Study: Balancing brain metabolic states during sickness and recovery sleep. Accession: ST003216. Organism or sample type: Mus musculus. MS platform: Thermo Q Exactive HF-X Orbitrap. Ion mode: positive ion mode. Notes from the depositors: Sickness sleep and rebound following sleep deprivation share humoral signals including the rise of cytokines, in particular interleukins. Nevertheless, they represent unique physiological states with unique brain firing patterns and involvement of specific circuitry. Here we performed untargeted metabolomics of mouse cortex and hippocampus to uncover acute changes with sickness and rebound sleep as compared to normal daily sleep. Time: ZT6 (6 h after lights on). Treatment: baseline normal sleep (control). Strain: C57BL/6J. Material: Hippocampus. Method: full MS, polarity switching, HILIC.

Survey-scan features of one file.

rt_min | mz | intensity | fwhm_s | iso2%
10.68 | 277.1028 | 1.7e7 | 7 | 1
10.73 | 148.0603 | 1.3e7 | 3 | -
10.73 | 327.0794 | 8.3e6 | 5 | -
10.73 | 104.0705 | 8.3e6 | 7 | -
10.77 | 305.0975 | 9.2e7 | 7 | 1
10.77 | 148.0604 | 2.4e7 | 4 | -
10.77 | 130.0498 | 9.3e6 | 9 | -
10.77 | 84.0443 | 6.0e6 | 7 | -
10.79 | 114.0913 | 9.8e6 | 13 | -
10.83 | 98.9841 | 7.9e6 | 4 | -
10.84 | 280.9934 | 6.0e6 | 23 | -
10.86 | 176.9711 | 1.1e9 | 13 | 1
10.86 | 352.9347 | 6.2e8 | 13 | 2
10.86 | 193.9977 | 4.5e8 | 19 | 1
10.86 | 528.8986 | 8.8e7 | 12 | 3
10.86 | 704.8622 | 2.3e7 | 13 | 5
10.86 | 880.8260 | 7.6e6 | 14 | 5
10.88 | 217.9977 | 5.2e7 | 12 | 1
10.88 | 158.9606 | 3.5e7 | 17 | -
10.88 | 199.9871 | 1.6e7 | 12 | -
10.88 | 177.9744 | 1.2e7 | 17 | -
10.88 | 369.9613 | 1.1e7 | 12 | -
10.90 | 176.9528 | 6.5e6 | 23 | -
10.90 | 88.2322 | 5.9e6 | 9 | -
10.94 | 176.9903 | 6.8e6 | 14 | -
10.96 | 307.0829 | 1.4e7 | 9 | -
10.99 | 178.9754 | 9.6e6 | 4 | -
11.10 | 114.0913 | 1.1e7 | 30 | -
11.10 | 118.0862 | 7.3e6 | 67 | -
11.14 | 104.1069 | 6.4e6 | 4 | -
11.29 | 104.1069 | 2.2e8 | 6 | -
11.31 | 118.0862 | 6.3e6 | 9 | -
11.35 | 105.1103 | 1.4e7 | 8 | -
11.38 | 104.1069 | 2.3e8 | 9 | -
11.42 | 210.0608 | 1.2e7 | 8 | 1
11.42 | 149.0233 | 8.5e6 | 30 | -
11.46 | 212.0951 | 6.4e7 | 23 | -
11.55 | 193.9978 | 9.4e7 | 12 | -
11.66 | 149.0234 | 8.6e6 | 34 | -
11.76 | 212.0950 | 6.0e7 | 16 | -
11.85 | 114.0914 | 1.0e7 | 34 | -
11.85 | 118.0862 | 7.5e6 | 59 | -
12.02 | 193.9977 | 6.9e7 | 219 | -
12.24 | 189.1597 | 2.5e7 | 11 | -
12.37 | 217.9977 | 8.8e6 | 6 | -
12.90 | 246.1811 | 7.6e6 | 12 | -
12.90 | 161.1284 | 7.6e6 | 11 | -
13.01 | 114.0913 | 9.3e6 | 4 | -
13.05 | 114.0914 | 8.7e6 | 9 | -
13.16 | 114.0914 | 8.9e6 | 4 | -
13.31 | 217.9977 | 7.1e6 | 24 | -
13.33 | 118.0862 | 6.9e6 | 8 | -
13.50 | 147.1127 | 1.2e7 | 11 | -
13.51 | 212.0950 | 6.1e7 | 220 | -
13.51 | 114.0913 | 9.4e6 | 7 | -
13.51 | 104.0705 | 5.8e6 | 9 | -
13.59 | 118.0862 | 6.7e6 | 29 | -
13.61 | 217.9977 | 6.2e6 | 12 | -
13.63 | 114.0913 | 1.0e7 | 12 | -
13.72 | 257.9325 | 1.0e7 | 10 | -
13.85 | 337.8986 | 1.1e7 | 10 | -
13.93 | 114.0913 | 9.0e6 | 9 | -
13.96 | 175.1189 | 3.1e7 | 12 | -
13.98 | 185.1271 | 3.0e7 | 13 | -
14.08 | 118.0861 | 7.1e6 | 16 | -
14.08 | 217.9976 | 5.8e6 | 22 | -
14.19 | 114.0913 | 9.0e6 | 9 | -
14.19 | 118.0861 | 6.0e6 | 7 | -
14.28 | 118.0862 | 6.2e6 | 9 | -
14.34 | 114.0913 | 9.3e6 | 8 | -
14.43 | 176.9711 | 1.1e8 | 36 | -
14.54 | 114.0913 | 8.8e6 | 17 | -
14.54 | 118.0862 | 6.1e6 | 11 | -
14.67 | 176.9711 | 1.1e8 | 67 | -
14.69 | 118.0861 | 6.6e6 | 13 | -
14.86 | 114.0913 | 8.6e6 | 8 | -
14.99 | 118.0862 | 7.0e6 | 20 | -
15.20 | 118.0862 | 6.2e6 | 4 | -
15.24 | 114.0913 | 9.2e6 | 19 | -
15.46 | 118.0862 | 6.5e6 | 16 | -
15.65 | 114.0913 | 8.8e6 | 6 | -
15.65 | 118.0861 | 6.1e6 | 11 | -
15.76 | 374.9166 | 8.6e6 | 9 | -
15.78 | 198.9531 | 2.3e7 | 28 | 1
15.80 | 396.8986 | 6.6e6 | 8 | 2
15.82 | 220.9350 | 1.1e7 | 12 | -
15.82 | 128.9534 | 6.4e6 | 3 | -
15.86 | 242.9169 | 8.2e6 | 11 | -
15.86 | 264.8987 | 6.3e6 | 19 | -
15.89 | 128.9534 | 3.4e7 | 6 | -
15.99 | 220.9349 | 1.2e7 | 10 | 1
16.01 | 168.9459 | 1.9e7 | 11 | 1
16.01 | 234.9176 | 1.7e7 | 12 | 1
16.01 | 274.9099 | 1.2e7 | 12 | 1
16.01 | 340.8816 | 7.6e6 | 12 | 2
16.04 | 128.9534 | 1.1e8 | 12 | -
16.08 | 144.9274 | 1.5e7 | 5 | -
16.18 | 94.9295 | 1.2e7 | 3 | -
16.18 | 78.9556 | 6.9e6 | 11 | -
16.19 | 160.9013 | 2.0e7 | 9 | 15
16.23 | 94.9295 | 3.6e7 | 6 | -
16.23 | 96.9277 | 7.3e6 | 6 | -
16.25 | 252.8827 | 7.1e6 | 7 | -
16.27 | 94.9295 | 4.6e7 | 5 | -
16.29 | 176.8753 | 6.1e7 | 11 | 22
16.29 | 94.9296 | 4.9e7 | 6 | -
16.29 | 96.9277 | 8.9e6 | 8 | -
16.33 | 214.9270 | 1.2e7 | 12 | -
16.33 | 250.0508 | 9.3e6 | 21 | 2
16.34 | 94.9295 | 4.7e7 | 8 | -
16.46 | 114.0914 | 7.3e6 | 7 | -
16.55 | 214.9269 | 1.3e7 | 21 | -
16.74 | 198.9531 | 1.0e7 | 142 | -
16.81 | 118.0862 | 6.8e6 | 50 | -
17.04 | 114.0913 | 7.7e6 | 11 | -
17.57 | 114.0913 | 8.0e6 | 11 | -
17.58 | 528.8986 | 9.4e6 | 140 | -
18.03 | 114.0913 | 7.7e6 | 15 | -
18.11 | 114.0913 | 7.7e6 | 3 | -
18.17 | 114.0913 | 7.9e6 | 8 | -
18.28 | 118.0862 | 6.0e6 | 25 | -
18.30 | 114.0913 | 7.9e6 | 12 | -
18.49 | 352.9347 | 5.0e7 | 145 | -
18.52 | 114.0913 | 1.1e7 | 11 | -
18.54 | 193.9977 | 4.1e7 | 157 | -
18.54 | 118.0862 | 7.0e6 | 16 | -
18.54 | 104.0705 | 6.6e6 | 17 | -
18.64 | 176.9711 | 1.1e8 | 156 | -
18.64 | 212.0950 | 6.6e7 | 166 | 1
18.64 | 118.0862 | 7.9e6 | 37 | -
18.67 | 114.0913 | 8.2e6 | 9 | -
18.92 | 114.0913 | 7.8e6 | 8 | -
19.03 | 114.0913 | 7.8e6 | 14 | -
19.24 | 114.0913 | 7.8e6 | 14 | -
19.26 | 276.1956 | 7.3e6 | 10 | -
19.28 | 149.0233 | 1.1e7 | 222 | -
19.30 | 114.0913 | 8.5e6 | 7 | -
19.32 | 338.3413 | 1.1e7 | 8 | 2
19.32 | 516.4255 | 9.1e6 | 8 | 5
19.32 | 544.4567 | 6.1e6 | 8 | 5
19.70 | 114.0913 | 7.8e6 | 13 | -
19.93 | 114.0914 | 8.2e6 | 5 | -
20.43 | 114.0913 | 8.0e6 | 12 | -
20.50 | 128.1070 | 6.3e6 | 6 | -
20.64 | 114.0913 | 8.3e6 | 12 | -
20.64 | 128.1070 | 8.2e6 | 12 | -
20.72 | 114.0914 | 7.4e6 | 6 | -
20.93 | 124.0870 | 7.7e6 | 22 | -
20.98 | 114.0913 | 8.3e6 | 16 | -
21.02 | 212.0950 | 8.8e6 | 31 | -
21.21 | 114.0913 | 8.3e6 | 10 | -
21.21 | 124.0869 | 7.9e6 | 14 | -
21.29 | 114.0913 | 8.4e6 | 10 | -
21.48 | 114.0913 | 8.7e6 | 13 | -
21.48 | 124.0870 | 8.3e6 | 21 | -
21.60 | 128.1069 | 8.0e6 | 34 | -
21.62 | 114.0913 | 8.6e6 | 6 | -
21.63 | 124.0870 | 8.8e6 | 16 | -
21.65 | 128.1070 | 8.1e6 | 22 | -
21.69 | 114.0913 | 8.6e6 | 13 | -
21.96 | 114.0913 | 8.1e6 | 6 | -
21.96 | 124.0870 | 7.7e6 | 9 | -
21.96 | 128.1070 | 6.8e6 | 8 | -
21.98 | 212.0950 | 1.3e7 | 57 | -
22.06 | 149.0233 | 6.9e6 | 130 | -
22.17 | 212.0950 | 1.3e7 | 11 | -
22.23 | 124.0870 | 7.1e6 | 6 | -
22.32 | 212.0951 | 1.4e7 | 11 | -
22.57 | 114.0913 | 8.9e6 | 8 | -
22.57 | 128.1069 | 7.7e6 | 13 | -
22.59 | 149.0234 | 7.0e6 | 108 | -
22.74 | 124.0870 | 8.1e6 | 33 | -
22.82 | 128.1070 | 6.9e6 | 10 | -
22.92 | 114.0913 | 8.4e6 | 10 | -
23.01 | 114.0914 | 8.6e6 | 17 | -
23.09 | 128.1071 | 6.9e6 | 6 | -
23.20 | 114.0914 | 7.9e6 | 6 | -
23.30 | 124.0870 | 7.9e6 | 21 | -
23.34 | 124.0870 | 7.8e6 | 10 | -
23.53 | 128.1070 | 7.9e6 | 32 | -
23.56 | 114.0913 | 8.5e6 | 6 | -
23.68 | 114.0913 | 7.9e6 | 3 | -
23.87 | 114.0913 | 8.1e6 | 7 | -
23.98 | 114.0914 | 8.0e6 | 6 | -
24.08 | 149.0233 | 6.3e6 | 15 | -
24.10 | 114.0913 | 8.6e6 | 15 | -
24.12 | 124.0869 | 8.7e6 | 11 | -
24.25 | 114.0913 | 8.4e6 | 7 | -
24.33 | 114.0913 | 8.8e6 | 11 | -
24.44 | 128.1070 | 6.8e6 | 9 | -
24.54 | 128.1070 | 8.4e6 | 34 | -
24.61 | 124.0870 | 8.2e6 | 9 | -
24.73 | 114.0914 | 8.0e6 | 11 | -
24.90 | 124.0870 | 8.1e6 | 13 | -
24.94 | 114.0914 | 7.6e6 | 7 | -
25.17 | 124.0870 | 8.9e6 | 22 | -
25.17 | 128.1070 | 7.8e6 | 14 | -
25.34 | 114.0913 | 8.3e6 | 15 | -
25.49 | 124.0870 | 8.0e6 | 7 | -
25.55 | 124.0869 | 9.4e6 | 11 | -
25.70 | 114.0913 | 8.2e6 | 11 | -
